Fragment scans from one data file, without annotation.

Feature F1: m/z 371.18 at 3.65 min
92.79 1%,
206.09 3%,
353.17 5%,
371.07 1%,
371.10 1%,
371.18 100%,
371.27 1%,
371.30 1%

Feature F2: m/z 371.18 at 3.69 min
206.09 22%,
285.11 1%,
353.17 11%,
371.18 100%

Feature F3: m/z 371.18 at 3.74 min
74.34 84%,
76.12 85%,
79.50 83%,
118.22 94%,
188.51 93%,
218.02 100%,
223.37 86%

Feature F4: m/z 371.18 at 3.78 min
59.23 2%,
63.25 2%,
71.32 2%,
77.11 2%,
101.56 2%,
206.09 25%,
220.04 3%,
343.13 2%,
353.17 8%,
371.18 100%

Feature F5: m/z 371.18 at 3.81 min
62.71 73%,
88.12 72%,
91.31 70%,
114.89 71%,
167.12 69%,
189.53 80%,
220.04 100%,
269.12 67%,
363.49 69%

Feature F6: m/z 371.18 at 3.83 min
69.64 2%,
146.42 2%,
206.09 22%,
240.74 2%,
295.97 3%,
353.17 9%,
357.27 2%,
371.18 100%

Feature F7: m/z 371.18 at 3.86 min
203.89 1%,
206.09 3%,
216.30 3%,
302.92 1%,
316.76 1%,
353.17 4%,
371.18 100%

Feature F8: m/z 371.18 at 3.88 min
92.80 1%,
203.14 1%,
206.09 2%,
216.31 4%,
220.28 1%,
235.83 1%,
254.32 1%,
307.11 1%,
353.17 5%,
371.18 100%

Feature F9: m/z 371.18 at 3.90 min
63.18 9%,
82.87 8%,
116.90 8%,
206.09 35%,
220.04 15%,
351.99 9%,
355.87 9%,
371.18 100%

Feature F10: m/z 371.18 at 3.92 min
123.45 10%,
168.53 10%,
206.09 19%,
220.04 12%,
220.06 11%,
270.24 9%,
309.50 10%,
371.18 100%

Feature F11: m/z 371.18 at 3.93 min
61.45 1%,
82.89 2%,
96.98 2%,
97.50 2%,
157.52 2%,
212.52 1%,
220.04 3%,
353.17 3%,
371.18 100%

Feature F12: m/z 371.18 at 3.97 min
72.57 64%,
76.95 53%,
93.42 62%,
96.53 55%,
104.11 63%,
167.26 68%,
220.05 100%,
304.26 82%

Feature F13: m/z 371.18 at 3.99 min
51.51 19%,
76.91 17%,
101.90 18%,
206.09 26%,
220.04 34%,
260.35 21%,
310.49 19%,
371.18 100%

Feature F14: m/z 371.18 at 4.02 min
67.66 3%,
71.42 3%,
103.17 3%,
110.07 3%,
216.29 3%,
216.31 13%,
328.95 3%,
330.17 3%,
334.61 3%,
371.18 100%

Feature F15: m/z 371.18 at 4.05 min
57.15 74%,
68.97 93%,
99.82 97%,
104.22 81%,
131.30 86%,
135.16 92%,
143.33 99%,
220.05 94%,
355.62 100%

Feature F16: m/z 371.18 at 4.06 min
92.12 23%,
119.17 24%,
131.68 20%,
138.60 24%,
205.18 26%,
220.04 30%,
371.18 100%

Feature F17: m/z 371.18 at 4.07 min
50.48 2%,
61.01 2%,
106.85 2%,
148.76 2%,
206.09 2%,
216.30 11%,
233.40 2%,
240.72 2%,
353.17 3%,
371.18 100%

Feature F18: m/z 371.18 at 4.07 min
80.99 74%,
83.12 67%,
127.84 77%,
133.96 81%,
216.29 77%,
220.05 100%,
328.15 81%,
366.32 89%

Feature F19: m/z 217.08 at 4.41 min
78.83 6%,
88.62 7%,
126.57 8%,
128.00 8%,
139.03 7%,
143.00 16%,
144.00 31%,
157.01 100%,
217.08 8%,
217.11 13%

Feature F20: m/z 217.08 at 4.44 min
51.00 16%,
53.04 18%,
61.01 100%,
94.90 16%,
95.05 17%,
96.05 27%,
97.01 22%,
157.01 63%,
188.89 17%,
213.24 15%

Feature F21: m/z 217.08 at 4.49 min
53.04 14%,
61.01 100%,
94.66 11%,
95.05 16%,
97.01 14%,
105.05 13%,
105.51 11%,
121.27 11%,
127.54 12%,
157.01 14%

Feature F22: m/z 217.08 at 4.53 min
51.24 9%,
61.01 21%,
90.24 11%,
96.05 12%,
98.38 10%,
139.00 15%,
147.10 12%,
157.01 100%

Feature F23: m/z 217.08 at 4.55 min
61.01 15%,
61.37 12%,
95.05 12%,
103.19 10%,
144.00 16%,
157.01 100%,
166.51 12%,
212.21 11%

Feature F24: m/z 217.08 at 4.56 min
52.58 12%,
53.04 17%,
61.01 100%,
95.05 29%,
96.05 17%,
106.05 19%,
157.01 60%,
190.67 13%

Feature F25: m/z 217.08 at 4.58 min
54.29 10%,
85.43 9%,
86.48 11%,
92.64 9%,
105.04 11%,
105.04 11%,
144.00 22%,
157.01 100%,
217.08 35%,
217.10 14%

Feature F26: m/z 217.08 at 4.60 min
57.07 9%,
58.73 9%,
76.90 8%,
143.00 14%,
144.00 47%,
155.07 13%,
157.01 100%,
217.08 13%,
217.10 16%

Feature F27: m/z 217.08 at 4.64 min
51.23 9%,
52.34 9%,
61.01 18%,
95.05 12%,
96.05 10%,
144.00 14%,
155.80 12%,
157.01 100%,
185.03 9%,
217.10 11%

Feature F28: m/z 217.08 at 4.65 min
67.23 8%,
97.68 8%,
109.25 8%,
143.00 14%,
144.00 29%,
155.07 13%,
157.01 100%,
173.08 10%,
204.35 8%

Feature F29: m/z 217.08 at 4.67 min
53.04 15%,
54.04 13%,
61.01 100%,
95.05 20%,
96.05 24%,
105.04 16%,
131.90 12%,
137.70 15%,
152.59 12%,
157.01 24%

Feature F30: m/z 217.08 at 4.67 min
61.01 8%,
65.11 9%,
80.95 11%,
84.26 9%,
139.00 11%,
143.00 12%,
144.00 21%,
157.01 100%,
186.47 11%,
217.10 11%

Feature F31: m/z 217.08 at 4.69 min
71.79 9%,
103.35 9%,
143.00 13%,
144.00 39%,
157.01 100%,
170.63 14%,
214.38 9%,
217.10 13%

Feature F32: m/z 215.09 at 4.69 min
53.04 17%,
61.01 100%,
70.75 14%,
80.27 18%,
89.18 15%,
96.05 15%,
97.01 19%,
109.97 16%,
128.89 16%,
157.01 63%

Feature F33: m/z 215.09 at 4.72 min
65.80 11%,
93.91 10%,
96.05 12%,
107.25 10%,
143.00 45%,
144.00 18%,
155.07 12%,
155.50 11%,
157.01 100%,
186.57 11%

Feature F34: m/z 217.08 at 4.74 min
51.13 14%,
62.65 16%,
79.12 13%,
97.26 14%,
143.00 27%,
144.00 70%,
157.01 100%,
217.16 14%

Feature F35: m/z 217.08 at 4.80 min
61.01 15%,
76.54 9%,
80.48 11%,
106.05 13%,
143.00 18%,
157.01 100%,
193.54 10%

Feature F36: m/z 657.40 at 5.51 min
73.04 3%,
185.04 24%,
304.25 2%,
451.36 4%,
495.34 53%,
657.40 100%

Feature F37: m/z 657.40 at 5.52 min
52.12 6%,
79.82 6%,
158.56 6%,
184.38 7%,
185.04 100%,
220.03 8%,
451.35 7%,
495.35 68%,
605.98 7%,
657.39 37%

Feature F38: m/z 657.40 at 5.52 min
51.50 72%,
62.95 76%,
86.82 74%,
97.59 73%,
108.66 74%,
233.15 75%,
246.66 76%,
430.88 100%,
455.07 99%,
502.83 74%

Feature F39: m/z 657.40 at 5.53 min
73.04 2%,
185.04 23%,
304.25 2%,
451.35 6%,
495.34 56%,
657.27 2%,
657.40 100%

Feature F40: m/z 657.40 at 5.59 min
53.70 73%,
68.06 83%,
130.23 100%,
156.63 80%,
176.84 74%,
220.03 98%,
471.27 80%,
640.80 84%

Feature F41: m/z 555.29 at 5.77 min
95.09 3%,
157.10 3%,
173.10 4%,
197.08 7%,
211.15 3%,
213.13 4%,
321.18 100%,
381.20 25%,
495.27 7%

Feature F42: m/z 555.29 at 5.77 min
69.07 41%,
95.09 54%,
107.09 44%,
119.09 42%,
143.09 38%,
145.10 41%,
157.10 56%,
169.10 39%,
173.10 48%,
321.18 100%

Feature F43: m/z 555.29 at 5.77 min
67.05 58%,
79.05 56%,
91.05 79%,
105.07 100%,
119.09 76%,
142.08 70%,
143.09 67%,
145.10 66%,
155.09 59%,
157.10 68%

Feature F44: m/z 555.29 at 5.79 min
69.07 38%,
81.07 39%,
95.09 52%,
119.09 41%,
143.09 40%,
145.10 33%,
157.10 73%,
169.10 33%,
173.10 38%,
321.18 100%

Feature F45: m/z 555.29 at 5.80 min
67.05 60%,
69.07 56%,
91.05 79%,
93.07 59%,
105.07 100%,
119.09 70%,
142.08 69%,
143.09 84%,
145.10 56%,
155.09 59%

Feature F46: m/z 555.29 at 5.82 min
69.07 45%,
93.07 27%,
95.09 100%,
107.09 36%,
145.10 48%,
169.10 38%,
173.10 32%,
185.10 27%,
321.18 58%,
344.96 31%

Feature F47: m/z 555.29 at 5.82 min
91.05 100%,
105.07 78%,
119.09 99%,
128.06 87%,
142.08 72%,
145.10 68%,
155.08 72%,
156.09 94%,
157.10 69%,
220.05 77%

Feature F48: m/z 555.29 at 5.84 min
54.07 89%,
97.64 88%,
115.26 84%,
119.09 97%,
173.10 81%,
191.37 82%,
220.03 97%,
220.06 84%,
266.58 86%,
417.97 100%

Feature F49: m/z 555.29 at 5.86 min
64.87 69%,
70.99 76%,
73.43 65%,
96.09 68%,
107.85 72%,
145.10 69%,
192.56 74%,
220.04 87%,
321.18 88%,
492.85 100%

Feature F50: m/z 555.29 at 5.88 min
55.77 68%,
58.40 69%,
107.37 70%,
144.18 75%,
178.56 79%,
220.06 100%,
351.68 80%,
408.60 76%,
411.37 71%,
423.41 70%

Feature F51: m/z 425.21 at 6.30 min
62.73 66%,
90.15 49%,
111.01 83%,
139.00 93%,
220.04 100%,
223.03 54%,
261.80 60%,
351.80 71%

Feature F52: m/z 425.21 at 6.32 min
58.08 75%,
64.52 86%,
71.90 100%,
74.29 72%,
74.56 77%,
78.66 80%,
130.08 94%,
130.28 94%,
311.86 90%

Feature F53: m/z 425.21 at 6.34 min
123.75 75%,
134.98 74%,
145.77 82%,
167.28 76%,
220.05 100%,
222.41 95%,
253.07 85%,
261.24 84%,
266.69 91%,
422.51 76%

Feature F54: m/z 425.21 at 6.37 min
63.54 90%,
87.24 89%,
89.24 93%,
95.33 90%,
120.45 85%,
170.61 98%,
220.05 95%,
330.79 94%,
335.31 97%,
341.56 100%

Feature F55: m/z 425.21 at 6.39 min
70.33 50%,
83.74 53%,
83.81 43%,
88.81 44%,
99.13 47%,
137.19 53%,
220.05 100%,
257.05 50%,
388.67 49%

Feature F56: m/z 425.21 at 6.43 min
63.92 53%,
75.38 59%,
76.92 57%,
90.16 60%,
98.14 56%,
103.68 65%,
166.76 62%,
220.04 100%

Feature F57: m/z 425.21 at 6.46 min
55.06 56%,
55.34 54%,
113.63 68%,
142.90 60%,
160.71 57%,
192.88 59%,
220.04 100%,
228.79 60%

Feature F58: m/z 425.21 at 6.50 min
62.64 52%,
82.25 53%,
84.20 51%,
127.96 64%,
145.41 51%,
163.63 57%,
211.46 53%,
220.04 100%,
302.42 54%,
358.45 56%

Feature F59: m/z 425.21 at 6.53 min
73.58 13%,
78.28 15%,
82.55 14%,
88.84 14%,
215.78 96%,
281.14 28%,
365.19 100%,
415.46 16%,
425.21 20%

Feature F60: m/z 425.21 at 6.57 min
54.95 67%,
56.50 78%,
69.20 64%,
90.46 76%,
98.96 79%,
207.23 77%,
215.81 79%,
220.05 100%

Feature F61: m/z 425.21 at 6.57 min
52.38 31%,
85.07 33%,
89.50 37%,
215.77 100%,
215.79 82%,
250.33 35%,
281.14 62%,
365.19 76%,
403.47 33%,
425.21 46%

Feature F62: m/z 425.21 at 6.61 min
99.57 17%,
103.35 17%,
162.30 17%,
211.37 16%,
215.79 100%,
218.26 19%,
281.13 25%,
287.96 24%,
365.19 27%,
425.21 37%
